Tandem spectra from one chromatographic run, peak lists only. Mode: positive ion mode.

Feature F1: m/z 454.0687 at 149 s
"255.047","9999"
"331.069","2164"
"270.058","1734"
"257.037","1698"
"119.020","1231"
"125.994","1213"
"213.112","1213"
"256.046","1213"
"420.076","1194"
"169.084","1175"
"307.184","1157"
"84.067","1100"
"199.900","1082"
"212.057","1082"
"140.059","1063"
"181.042","1063"
"209.033","1063"
"278.116","1063"
"363.874","1063"
"78.047","989"
"202.925","989"
"253.037","989"

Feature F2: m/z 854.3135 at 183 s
"854.320","9999"
"561.173","4318"
"689.231","3977"
"543.167","3579"
"252.124","3435"
"294.134","3435"
"276.121","2695"
"155.067","2430"
"127.073","2140"
"837.284","2047"
"671.220","1915"
"345.135","1691"
"101.053","1665"
"387.163","1665"
"423.180","1598"
"244.088","1586"
"345.096","1572"
"215.129","1545"
"455.219","1413"
"533.178","1373"
"406.160","1334"
"456.129","1307"

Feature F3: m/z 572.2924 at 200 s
"229.143","9999"
"245.067","3383"
"129.089","1744"
"343.156","1498"
"230.144","1301"
"86.080","1269"
"120.065","1054"
"201.113","1036"
"136.062","986"
"217.070","986"
"186.112","950"
"298.131","937"
"243.121","869"
"428.243","869"
"181.049","863"
"84.025","801"
"185.081","746"
"147.101","740"
"240.122","721"
"315.160","684"
"169.087","678"
"84.061","672"

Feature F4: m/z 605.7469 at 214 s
"229.145","9999"
"263.130","3676"
"187.096","3320"
"129.085","2912"
"136.062","2683"
"86.080","2149"
"358.152","2114"
"364.173","2077"
"279.127","1971"
"201.113","1954"
"116.054","1918"
"326.205","1918"
"230.066","1882"
"205.093","1865"
"230.151","1865"
"245.096","1830"
"159.080","1759"
"231.088","1759"
"173.117","1670"
"346.190","1634"
"601.304","1545"
"286.143","1510"

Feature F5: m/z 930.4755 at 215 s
"403.176","9999"
"930.476","3337"
"528.306","1716"
"397.201","1514"
"566.586","1405"
"517.281","1297"
"227.093","1257"
"403.252","1257"
"840.333","1135"
"404.182","1122"
"841.427","1094"
"180.012","1081"
"575.741","1081"
"385.166","1067"
"415.214","1041"
"896.862","1041"
"102.060","1027"
"588.190","1027"
"204.080","1014"
"256.130","1014"
"281.144","1014"
"199.111","986"

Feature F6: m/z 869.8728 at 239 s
"279.128","9999"
"868.165","9877"
"868.130","8910"
"867.388","7636"
"627.337","5092"
"857.873","5092"
"441.522","4970"
"857.634","4970"
"863.618","4970"
"867.616","4726"
"539.247","4665"
"422.206","4545"
"480.104","4545"
"844.696","4545"
"852.612","4484"
"134.026","4423"
"519.248","4423"
"427.250","4304"
"803.271","4304"
"861.395","4304"
"867.886","4304"
"735.369","4243"

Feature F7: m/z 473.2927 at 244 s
"201.113","9999"
"86.077","3881"
"215.129","3386"
"197.113","2776"
"167.072","2710"
"187.076","2685"
"171.106","2483"
"202.118","2370"
"120.068","2325"
"116.055","2280"
"245.173","2145"
"177.047","1738"
"128.059","1715"
"159.080","1715"
"258.087","1693"
"117.048","1670"
"118.054","1648"
"138.042","1625"
"350.161","1625"
"132.085","1603"
"60.068","1579"
"129.051","1579"

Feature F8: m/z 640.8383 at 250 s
"263.130","9999"
"585.299","2500"
"120.067","2180"
"235.094","2097"
"245.177","1903"
"86.079","1653"
"229.153","1625"
"136.045","1444"
"262.105","1402"
"226.105","1361"
"136.062","1333"
"323.159","1222"
"638.329","1208"
"264.137","1125"
"527.741","1125"
"106.070","1111"
"413.227","1111"
"533.302","1111"
"227.097","1055"
"296.190","1055"
"302.011","1028"
"201.112","1014"

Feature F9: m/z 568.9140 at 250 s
"120.065","9999"
"159.079","8603"
"136.060","4040"
"340.246","3442"
"121.069","2968"
"336.133","2793"
"401.188","2793"
"327.201","2768"
"166.072","2593"
"341.204","2593"
"200.127","2568"
"352.160","2544"
"129.089","2468"
"130.048","2394"
"165.041","2344"
"435.216","2344"
"459.290","2344"
"243.152","2219"
"497.774","2219"
"564.794","2145"
"279.162","2119"
"397.165","2044"

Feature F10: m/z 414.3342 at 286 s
"414.334","9999"
"207.914","1233"
"346.806","1233"
"331.214","1194"
"98.079","1155"
"238.049","1155"
"292.201","1096"
"157.062","1017"
"238.071","1017"
"172.067","998"
"228.029","939"
"313.741","920"
"392.792","920"
"412.310","920"
"303.131","842"
"355.212","842"
"153.096","822"
"328.964","803"
"218.118","763"
"180.888","743"
"392.181","685"
"222.811","646"

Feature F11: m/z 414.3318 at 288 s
"414.333","9999"
"205.026","1332"
"180.065","1279"
"251.311","1119"
"221.026","1048"
"274.837","1048"
"248.934","1012"
"132.079","941"
"313.931","941"
"99.082","870"
"126.075","870"
"172.940","870"
"315.162","835"
"176.963","817"
"383.202","817"
"220.940","799"
"368.038","799"
"98.077","781"
"151.051","781"
"150.993","763"
"288.205","763"
"357.152","728"

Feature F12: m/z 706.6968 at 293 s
"229.146","9999"
"243.126","2218"
"246.083","2120"
"345.148","2004"
"230.148","1946"
"373.177","1848"
"219.135","1576"
"436.233","1556"
"217.110","1420"
"436.739","1401"
"165.039","1343"
"228.119","1343"
"279.154","1343"
"332.659","1304"
"412.245","1304"
"186.109","1284"
"334.165","1284"
"187.099","1245"
"467.989","1225"
"619.208","1225"
"345.925","1206"
"591.337","1206"

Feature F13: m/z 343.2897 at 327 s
"240.222","9999"
"211.206","1343"
"241.229","1188"
"85.082","1136"
"61.978","1119"
"109.087","1119"
"120.976","1084"
"105.015","1050"
"205.884","929"
"177.037","861"
"212.109","861"
"192.814","843"
"95.066","826"
"140.058","809"
"202.939","619"
"183.160","602"
"84.059","585"
"325.157","533"
"238.801","516"
"325.949","482"

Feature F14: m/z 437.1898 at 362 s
"437.190","9999"
"80.928","1271"
"249.103","1175"
"299.969","929"
"303.113","915"
"292.109","901"
"342.911","901"
"212.845","874"
"361.202","874"
"135.080","847"
"130.071","833"
"376.226","820"
"87.909","792"
"122.054","792"
"304.118","765"
"249.078","751"
"211.125","724"
"169.030","669"
"235.956","642"
"244.083","629"
"421.847","629"
"51.897","615"

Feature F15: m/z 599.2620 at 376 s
"311.120","9999"
"142.924","2617"
"312.125","2036"
"599.264","1224"
"389.160","909"
"356.228","861"
"291.213","812"
"453.207","776"
"199.170","763"
"212.996","739"
"140.056","727"
"311.046","727"
"453.152","715"
"589.174","703"
"234.246","691"
"121.858","679"
"268.135","679"
"329.130","679"
"110.057","666"
"534.365","654"
"259.924","643"
"314.114","643"

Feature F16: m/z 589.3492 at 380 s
"289.137","9999"
"120.942","3601"
"311.116","2272"
"341.124","2086"
"190.943","1457"
"290.138","1257"
"323.118","1214"
"291.134","1086"
"284.180","1057"
"156.923","972"
"50.076","928"
"339.240","900"
"156.905","886"
"174.961","871"
"540.286","871"
"208.950","857"
"359.138","829"
"100.103","814"
"136.907","814"
"138.952","814"
"279.111","814"
"155.926","800"

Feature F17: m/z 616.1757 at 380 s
"616.177","9999"
"557.157","2656"
"558.163","2566"
"318.137","1306"
"559.166","1246"
"614.166","1232"
"291.141","1068"
"109.085","979"
"543.086","950"
"555.164","920"
"499.151","905"
"338.270","890"
"328.092","861"
"462.278","846"
"498.148","831"
"202.104","816"
"371.225","816"
"507.677","801"
"332.192","786"
"571.166","771"
"121.087","742"
"243.022","727"

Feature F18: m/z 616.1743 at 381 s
"616.172","9999"
"557.159","2612"
"558.169","1043"
"64.908","611"
"425.894","583"
"215.130","545"
"481.337","536"
"189.113","517"
"337.272","507"
"187.073","489"
"335.075","489"
"555.206","489"
"283.268","479"
"329.108","479"
"558.232","479"
"494.324","470"
"512.157","460"
"526.144","442"
"556.158","442"
"468.389","432"
"385.220","423"
"564.255","423"

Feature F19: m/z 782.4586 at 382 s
"516.303","9999"
"184.064","5058"
"104.091","4714"
"457.230","3820"
"517.309","3003"
"86.079","1540"
"397.153","1406"
"328.218","1293"
"311.116","1216"
"313.112","1216"
"337.101","1216"
"705.323","1216"
"157.080","1197"
"662.363","1178"
"314.872","1103"
"222.008","1083"
"593.239","1083"
"738.451","1064"
"359.149","1045"
"617.195","1027"
"229.108","1008"
"185.151","989"

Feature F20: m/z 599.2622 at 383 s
"311.120","9999"
"142.925","2291"
"312.119","1916"
"313.124","1833"
"314.124","1459"
"184.059","1374"
"252.311","1333"
"338.285","1291"
"282.279","1229"
"107.066","1166"
"195.162","1166"
"583.360","1146"
"144.933","1125"
"329.129","1125"
"252.260","1104"
"79.006","1063"
"203.174","1000"
"310.983","1000"
"218.083","979"
"595.304","979"
"127.892","917"
"269.103","917"

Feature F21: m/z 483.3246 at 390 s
"184.061","9999"
"124.985","2634"
"185.062","1964"
"104.089","1915"
"98.967","1686"
"337.102","1456"
"230.926","1359"
"483.322","1211"
"151.991","1113"
"311.251","1097"
"237.225","1064"
"87.079","1047"
"95.072","1047"
"149.083","998"
"243.217","998"
"184.097","949"
"93.049","933"
"277.158","917"
"465.301","917"
"111.092","900"
"227.015","884"
"86.080","867"

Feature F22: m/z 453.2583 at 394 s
"313.266","9999"
"257.237","2309"
"280.262","2103"
"282.268","2020"
"111.100","1588"
"140.053","1463"
"97.020","1422"
"171.021","1422"
"269.087","1402"
"277.099","1216"
"112.066","1175"
"312.259","1175"
"84.061","1155"
"239.219","1155"
"310.717","1155"
"243.230","1113"
"311.263","1113"
"325.067","1113"
"265.162","1092"
"184.062","1052"
"203.058","1052"
"141.150","1031"

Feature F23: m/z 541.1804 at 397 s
"184.061","9999"
"483.244","6274"
"523.167","5200"
"484.251","3208"
"181.013","2483"
"455.209","2108"
"457.178","1968"
"104.089","1850"
"130.911","1826"
"262.047","1686"
"146.967","1568"
"162.977","1522"
"52.063","1499"
"171.067","1499"
"60.986","1428"
"176.979","1428"
"337.302","1428"
"187.931","1405"
"86.078","1382"
"132.067","1382"
"222.088","1359"
"418.208","1335"

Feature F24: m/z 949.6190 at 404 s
"496.336","9999"
"497.340","3747"
"184.064","1278"
"518.318","952"
"479.330","825"
"498.347","754"
"104.090","529"
"225.926","412"
"498.249","392"
"519.320","387"
"327.350","377"
"350.305","372"
"268.216","331"
"105.094","326"
"423.043","326"
"884.539","326"
"241.070","321"
"247.105","316"
"188.133","310"
"313.270","300"
"280.991","295"
"497.435","295"

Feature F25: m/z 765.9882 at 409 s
"518.319","9999"
"519.321","4582"
"184.057","2685"
"104.089","2164"
"485.264","1279"
"467.427","1200"
"627.572","1200"
"578.542","1074"
"695.323","1058"
"477.221","980"
"545.334","980"
"762.583","964"
"185.078","916"
"544.323","900"
"603.290","900"
"459.249","869"
"522.462","869"
"462.382","853"
"335.046","821"
"436.283","774"
"487.200","774"
"509.875","774"

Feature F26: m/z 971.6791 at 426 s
"508.373","9999"
"509.374","3901"
"510.355","2607"
"464.312","2079"
"506.355","1950"
"104.091","1208"
"511.360","859"
"570.353","750"
"506.316","718"
"530.352","610"
"507.358","526"
"446.291","485"
"184.061","405"
"548.372","341"
"465.315","333"
"508.280","321"
"201.113","317"
"512.274","313"
"473.261","281"
"564.222","281"
"482.384","277"
"466.320","273"

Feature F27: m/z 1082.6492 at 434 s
"341.299","9999"
"482.322","4985"
"342.302","2780"
"483.325","1609"
"480.303","421"
"343.306","415"
"623.316","336"
"464.314","320"
"534.295","314"
"504.297","308"
"496.282","292"
"484.327","289"
"199.881","264"
"101.057","261"
"338.987","248"
"104.089","242"
"202.014","239"
"876.371","239"
"406.257","236"
"555.277","210"
"133.042","204"
"150.995","204"

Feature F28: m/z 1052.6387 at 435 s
"452.310","9999"
"453.309","2544"
"454.319","1459"
"434.295","1053"
"280.281","993"
"623.306","912"
"341.302","871"
"505.293","851"
"645.307","760"
"303.166","679"
"453.446","679"
"155.011","669"
"488.415","669"
"211.039","648"
"120.078","628"
"378.264","628"
"570.352","628"
"216.065","618"
"463.245","608"
"504.306","598"
"470.284","577"
"490.335","567"

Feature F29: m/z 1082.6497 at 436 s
"341.299","9999"
"482.321","5698"
"483.327","2173"
"342.302","2003"
"464.303","786"
"570.269","734"
"484.322","687"
"216.049","641"
"313.269","629"
"556.368","536"
"482.393","507"
"343.303","501"
"686.329","466"
"486.290","460"
"808.593","454"
"557.374","413"
"268.272","402"
"342.745","402"
"526.303","402"
"327.851","390"
"341.128","390"
"222.120","384"

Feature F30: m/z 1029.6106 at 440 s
"504.306","9999"
"548.294","6664"
"549.295","3654"
"546.350","2946"
"505.305","2839"
"482.321","1626"
"524.362","1144"
"570.272","1054"
"547.359","1014"
"464.310","980"
"342.303","940"
"461.257","940"
"341.297","895"
"548.362","873"
"550.296","754"
"526.312","567"
"443.248","510"
"462.267","510"
"483.328","493"
"508.363","487"
"184.065","464"
"506.312","453"

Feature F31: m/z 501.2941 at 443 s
"461.259","9999"
"341.300","1693"
"443.248","1517"
"462.263","1495"
"327.281","987"
"194.989","676"
"120.952","671"
"291.221","500"
"381.349","346"
"211.021","333"
"123.102","329"
"315.176","316"
"228.768","311"
"492.898","303"
"359.198","294"
"403.378","294"
"372.230","281"
"195.990","276"
"374.735","276"
"444.263","272"
"459.245","272"
"337.090","267"

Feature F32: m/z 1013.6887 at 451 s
"546.349","9999"
"547.354","3554"
"548.292","3303"
"490.325","1929"
"524.362","1844"
"104.089","1399"
"549.298","1390"
"550.383","1263"
"468.346","1129"
"491.332","826"
"548.351","792"
"447.281","775"
"504.300","724"
"552.303","657"
"487.270","649"
"492.342","632"
"525.365","623"
"550.295","623"
"462.347","590"
"526.280","565"
"773.401","565"
"201.111","539"

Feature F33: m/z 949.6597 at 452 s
"482.322","9999"
"466.320","6664"
"341.299","5834"
"488.304","4699"
"468.340","4675"
"483.324","2917"
"451.337","2430"
"470.342","2198"
"342.300","2060"
"450.330","2060"
"469.342","2060"
"464.311","1898"
"546.342","1805"
"407.276","1643"
"465.319","1643"
"503.244","1620"
"342.197","1505"
"214.114","1482"
"422.270","1482"
"478.328","1482"
"231.818","1459"
"464.470","1412"

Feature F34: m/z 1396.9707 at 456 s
"466.325","9999"
"467.328","3310"
"931.652","2340"
"468.337","1102"
"932.656","923"
"933.664","552"
"934.665","319"
"467.408","302"
"469.339","281"
"572.368","271"
"354.040","251"
"390.098","247"
"550.385","247"
"466.822","233"
"234.173","226"
"551.387","226"
"453.689","220"
"496.333","220"
"547.378","220"
"248.182","206"

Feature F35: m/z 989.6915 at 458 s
"524.365","9999"
"466.324","8319"
"525.368","3496"
"467.331","2080"
"532.368","2040"
"510.391","1920"
"423.288","1642"
"104.089","1603"
"468.329","1232"
"341.297","1218"
"526.316","1139"
"294.306","980"
"302.803","927"
"527.307","927"
"526.369","914"
"487.208","901"
"510.285","901"
"173.015","887"
"324.243","887"
"466.258","887"
"730.827","874"
"551.377","861"

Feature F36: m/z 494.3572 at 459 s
"320.323","9999"
"338.340","3176"
"98.966","2490"
"321.326","2274"
"355.317","2019"
"155.000","1938"
"104.089","1413"
"492.339","1251"
"451.312","1238"
"322.326","1157"
"184.063","1103"
"96.075","1077"
"94.923","1050"
"98.089","1009"
"81.048","996"
"94.057","996"
"109.087","996"
"112.101","996"
"171.137","942"
"196.171","942"
"277.980","942"
"84.063","929"

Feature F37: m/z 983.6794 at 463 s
"492.343","9999"
"467.334","5488"
"514.322","3767"
"493.341","3540"
"474.331","3520"
"488.304","3044"
"466.326","2815"
"515.320","2298"
"468.341","1698"
"494.350","1594"
"243.156","1470"
"162.050","1428"
"557.270","1428"
"345.198","1407"
"312.317","1345"
"493.391","1345"
"320.325","1305"
"489.303","1305"
"819.079","1305"
"338.339","1242"
"573.375","1242"
"550.314","1221"

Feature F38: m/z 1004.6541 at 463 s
"492.342","9999"
"493.346","2907"
"510.386","1675"
"535.298","1675"
"514.323","1633"
"536.301","1204"
"488.307","1080"
"511.389","906"
"509.373","844"
"532.373","740"
"173.012","699"
"320.314","685"
"511.305","678"
"446.264","671"
"515.320","651"
"492.406","643"
"104.090","609"
"510.290","609"
"537.315","602"
"474.331","567"
"508.369","505"
"538.339","498"

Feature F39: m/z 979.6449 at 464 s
"466.327","9999"
"510.386","2741"
"467.329","2558"
"492.339","1592"
"514.328","1592"
"511.387","1306"
"488.311","1159"
"294.314","1077"
"489.316","1058"
"510.289","947"
"468.333","883"
"445.264","782"
"312.323","671"
"448.310","671"
"557.282","671"
"142.013","644"
"490.324","616"
"423.281","607"
"185.116","589"
"466.391","589"
"511.296","589"
"101.057","570"

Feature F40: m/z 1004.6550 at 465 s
"492.341","9999"
"535.297","6093"
"536.298","3711"
"493.345","3144"
"536.406","1262"
"510.399","1230"
"488.308","1088"
"514.318","1001"
"558.389","969"
"446.259","947"
"537.406","925"
"474.334","816"
"489.314","816"
"155.013","740"
"652.200","740"
"341.345","729"
"492.197","729"
"338.329","707"
"348.092","707"
"536.772","707"
"494.352","685"
"557.279","653"

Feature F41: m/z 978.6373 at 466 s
"466.324","9999"
"467.330","2693"
"558.394","1850"
"492.337","1686"
"142.018","1616"
"510.310","1451"
"533.383","1382"
"448.306","1359"
"312.313","1311"
"922.000","1311"
"173.005","1288"
"537.403","1265"
"488.306","1241"
"557.286","1241"
"486.344","1218"
"612.258","1218"
"86.077","1194"
"293.197","1194"
"294.301","1194"
"381.294","1194"
"237.264","1147"
"423.334","1147"

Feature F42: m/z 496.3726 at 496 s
"322.340","9999"
"142.015","1944"
"340.353","1888"
"341.359","1870"
"494.350","1777"
"323.344","1537"
"341.308","1482"
"453.334","1482"
"244.876","1241"
"154.997","1203"
"175.014","1166"
"183.194","1166"
"389.314","1166"
"86.075","1148"
"323.399","1130"
"130.160","1111"
"299.030","1111"
"157.085","1037"
"311.207","1037"
"134.005","1019"
"222.150","1019"
"435.245","1000"

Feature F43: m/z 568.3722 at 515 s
"525.329","9999"
"176.980","6869"
"527.339","3991"
"194.989","3813"
"568.365","3591"
"526.335","2922"
"565.434","2863"
"145.986","2433"
"325.209","2047"
"184.063","1499"
"507.316","1483"
"120.961","1468"
"509.330","1395"
"104.091","1306"
"508.316","1290"
"124.983","1127"
"151.005","1083"
"566.443","979"
"445.361","964"
"90.040","950"
"337.087","950"
"510.342","950"

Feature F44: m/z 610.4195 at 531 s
"553.358","9999"
"551.340","3081"
"104.090","2289"
"554.358","1789"
"86.031","1394"
"161.071","1239"
"178.041","1239"
"270.968","1119"
"166.098","1033"
"146.966","981"
"279.231","981"
"509.343","964"
"80.926","947"
"90.957","947"
"156.092","947"
"351.218","947"
"339.281","929"
"601.962","912"
"608.427","912"
"510.336","895"
"554.433","895"
"201.156","878"

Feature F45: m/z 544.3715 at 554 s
"376.387","9999"
"394.397","2392"
"501.325","2392"
"176.978","2373"
"474.373","1847"
"530.398","1722"
"154.994","1311"
"109.086","1053"
"483.322","842"
"502.336","842"
"395.410","669"
"144.060","641"
"363.173","641"
"503.350","641"
"198.042","632"
"208.146","632"
"84.069","622"
"81.050","612"
"101.045","612"
"177.985","612"
"211.033","612"
"122.091","584"

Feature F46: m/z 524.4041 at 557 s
"350.372","9999"
"522.591","6830"
"351.374","3198"
"368.386","2190"
"465.232","2190"
"98.964","1415"
"154.999","1293"
"522.389","1088"
"124.988","1061"
"369.436","1061"
"369.388","1034"
"135.094","993"
"85.082","980"
"351.406","884"
"222.100","871"
"381.286","857"
"481.351","857"
"81.048","843"
"123.051","843"
"200.238","816"
"361.300","803"
"150.956","789"

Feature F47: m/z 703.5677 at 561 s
"184.063","9999"
"339.283","1732"
"124.983","1354"
"423.339","1276"
"373.071","1118"
"89.042","1102"
"91.035","1039"
"139.854","1039"
"269.233","1008"
"347.981","1008"
"144.060","992"
"535.557","992"
"58.983","961"
"95.070","961"
"267.108","945"
"341.278","913"
"385.966","913"
"400.230","898"
"632.437","898"
"163.145","882"
"167.033","882"
"186.072","882"

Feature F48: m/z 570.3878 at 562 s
"527.343","9999"
"529.358","6699"
"176.982","5654"
"530.364","3266"
"570.386","3017"
"145.982","2934"
"528.348","2007"
"511.276","1692"
"511.348","1592"
"450.401","1576"
"507.319","1493"
"149.096","1410"
"194.990","1360"
"83.114","1310"
"242.090","1194"
"229.072","1111"
"508.347","1094"
"103.994","1078"
"447.374","1061"
"509.330","1061"
"97.009","1045"
"376.287","1045"

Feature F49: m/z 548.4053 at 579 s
"376.387","9999"
"394.401","3828"
"377.391","2447"
"530.391","2084"
"102.053","1979"
"148.044","1953"
"378.402","1900"
"124.065","1771"
"289.164","1771"
"338.932","1640"
"355.257","1615"
"377.221","1588"
"98.973","1537"
"503.325","1537"
"91.033","1459"
"131.935","1459"
"183.203","1459"
"341.334","1432"
"133.075","1406"
"154.996","1406"
"88.028","1380"
"46.020","1354"

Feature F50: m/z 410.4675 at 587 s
"410.467","9999"
"85.083","1382"
"98.969","1236"
"242.272","1055"
"89.042","1000"
"301.137","982"
"105.053","964"
"181.102","945"
"218.909","945"
"230.117","873"
"348.248","854"
"353.117","800"
"351.166","782"
"363.207","745"
"408.280","745"
"148.010","727"
"324.329","691"
"362.340","691"
"366.366","691"
"186.875","654"
"210.075","637"
"384.180","618"

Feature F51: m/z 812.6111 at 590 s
"184.061","9999"
"207.988","3193"
"810.599","1459"
"55.076","1389"
"233.018","1250"
"356.060","1250"
"120.950","1198"
"494.100","1198"
"85.056","1163"
"353.046","1146"
"186.066","1094"
"450.701","1094"
"99.951","1077"
"383.970","1077"
"744.222","1077"
"89.044","1059"
"277.023","1059"
"217.068","1007"
"361.138","1007"
"627.513","1007"
"633.521","989"
"131.053","972"

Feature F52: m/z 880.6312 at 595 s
"556.529","9999"
"538.515","6044"
"184.062","4057"
"557.533","3108"
"539.521","2088"
"877.687","1919"
"300.283","1833"
"538.598","1715"
"817.601","1545"
"818.609","1426"
"264.263","1256"
"318.300","1222"
"557.598","1188"
"442.806","1171"
"540.528","1171"
"271.994","1138"
"424.141","1138"
"180.113","1120"
"345.024","1120"
"397.099","1086"
"819.628","1086"
"599.493","1069"

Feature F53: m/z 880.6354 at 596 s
"556.528","9999"
"557.529","5869"
"538.519","4250"
"184.060","3518"
"539.518","2267"
"558.524","1700"
"876.672","1523"
"282.275","1393"
"318.295","1180"
"756.552","1169"
"300.281","1051"
"305.978","992"
"264.257","980"
"822.550","968"
"556.597","886"
"603.574","873"
"603.533","862"
"818.596","862"
"236.234","826"
"558.559","803"
"301.359","779"
"699.470","756"

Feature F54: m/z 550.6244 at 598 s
"550.624","9999"
"508.550","1972"
"303.080","1659"
"154.990","1637"
"167.092","1592"
"293.974","1479"
"378.400","1479"
"146.074","1457"
"483.089","1457"
"60.066","1412"
"221.126","1345"
"194.039","1323"
"271.106","1300"
"196.130","1278"
"109.087","1256"
"171.000","1256"
"485.368","1256"
"134.992","1211"
"377.386","1188"
"163.135","1166"
"264.260","1166"
"186.870","1144"

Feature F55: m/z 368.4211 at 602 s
"368.419","9999"
"326.104","1318"
"107.066","1142"
"323.174","1125"
"351.047","1107"
"162.004","1019"
"184.876","1019"
"309.167","949"
"293.123","931"
"94.045","914"
"324.318","914"
"184.967","843"
"226.088","843"
"350.247","843"
"255.094","826"
"309.198","826"
"150.090","809"
"235.291","809"
"119.113","791"
"296.351","791"
"302.668","791"
"199.951","738"

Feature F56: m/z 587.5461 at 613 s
"587.544","9999"
"442.289","2009"
"110.056","1869"
"183.057","1776"
"441.295","1728"
"190.014","1636"
"158.962","1589"
"133.068","1565"
"107.944","1472"
"184.880","1472"
"184.071","1355"
"207.198","1308"
"233.006","1308"
"213.068","1285"
"166.081","1215"
"240.297","1215"
"104.087","1191"
"233.061","1191"
"585.109","1191"
"167.027","1168"
"341.823","1145"
"352.971","1145"

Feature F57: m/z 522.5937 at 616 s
"522.593","9999"
"480.510","1360"
"465.233","1078"
"515.791","1078"
"81.050","1000"
"427.324","1000"
"367.314","906"
"114.115","890"
"481.525","890"
"480.579","875"
"282.309","828"
"520.596","797"
"317.198","765"
"507.598","750"
"404.325","734"
"127.046","719"
"185.129","719"
"520.546","719"
"479.347","703"
"520.293","687"
"149.045","672"
"264.263","672"

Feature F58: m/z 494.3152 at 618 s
"365.161","9999"
"309.099","3944"
"366.166","3062"
"422.227","2402"
"427.314","2008"
"421.225","1837"
"449.238","1715"
"342.308","1691"
"407.381","1495"
"158.957","1446"
"242.830","1421"
"451.351","1397"
"128.936","1372"
"210.084","1372"
"314.873","1348"
"317.825","1323"
"492.369","1323"
"312.964","1299"
"468.317","1299"
"184.881","1274"
"437.143","1274"
"258.107","1250"

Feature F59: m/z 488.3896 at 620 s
"327.248","9999"
"127.096","7250"
"328.250","2165"
"329.251","2147"
"486.359","1883"
"362.226","1658"
"165.072","1450"
"80.932","1431"
"238.233","1337"
"485.341","1224"
"128.102","1205"
"241.077","1167"
"254.034","1167"
"118.074","1111"
"195.954","1111"
"109.079","1055"
"184.879","1055"
"341.819","1036"
"320.296","998"
"485.485","998"
"359.206","979"
"403.194","979"

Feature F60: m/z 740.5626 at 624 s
"740.562","9999"
"184.062","6147"
"683.497","2722"
"99.104","1950"
"283.256","1269"
"311.254","1179"
"529.036","1179"
"485.118","1157"
"424.207","1134"
"502.322","1134"
"86.077","1111"
"712.300","1111"
"93.049","1088"
"248.069","1088"
"275.187","1066"
"327.298","1066"
"269.123","1020"
"364.258","1020"
"439.233","1020"
"185.067","998"
"228.874","998"
"537.519","998"

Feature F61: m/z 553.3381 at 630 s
"497.278","9999"
"550.626","6030"
"551.628","3808"
"498.282","3381"
"441.216","3257"
"319.230","1459"
"364.173","1334"
"144.916","1299"
"141.152","1282"
"261.166","1282"
"283.309","1210"
"183.203","1174"
"551.187","1139"
"133.093","1121"
"240.220","1085"
"245.798","1067"
"256.251","1032"
"281.131","1032"
"442.229","1032"
"299.288","997"
"550.907","978"
"509.525","943"

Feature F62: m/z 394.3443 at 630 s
"394.340","9999"
"134.081","2264"
"135.083","1595"
"323.253","1339"
"325.770","1083"
"295.151","840"
"120.061","798"
"94.045","755"
"106.042","755"
"243.094","741"
"320.183","741"
"185.140","726"
"150.998","712"
"160.089","627"
"242.100","612"
"322.245","598"
"206.007","584"
"252.166","584"
"302.263","584"
"336.255","584"
"324.759","541"
"281.965","499"

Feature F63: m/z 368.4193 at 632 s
"368.421","9999"
"284.307","1136"
"196.099","1000"
"88.053","938"
"144.120","876"
"213.105","864"
"131.082","827"
"87.959","790"
"144.185","778"
"179.077","778"
"162.037","716"
"184.170","630"
"342.154","617"
"123.064","555"
"108.027","543"
"118.046","543"
"172.073","543"
"366.370","518"
"156.159","506"
"297.201","506"
"349.328","494"
"268.236","469"

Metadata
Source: Homo sapiens
Instrument: maXis
Sample: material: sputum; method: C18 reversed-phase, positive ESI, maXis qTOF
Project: Cross Sectional CF Sputum Samples
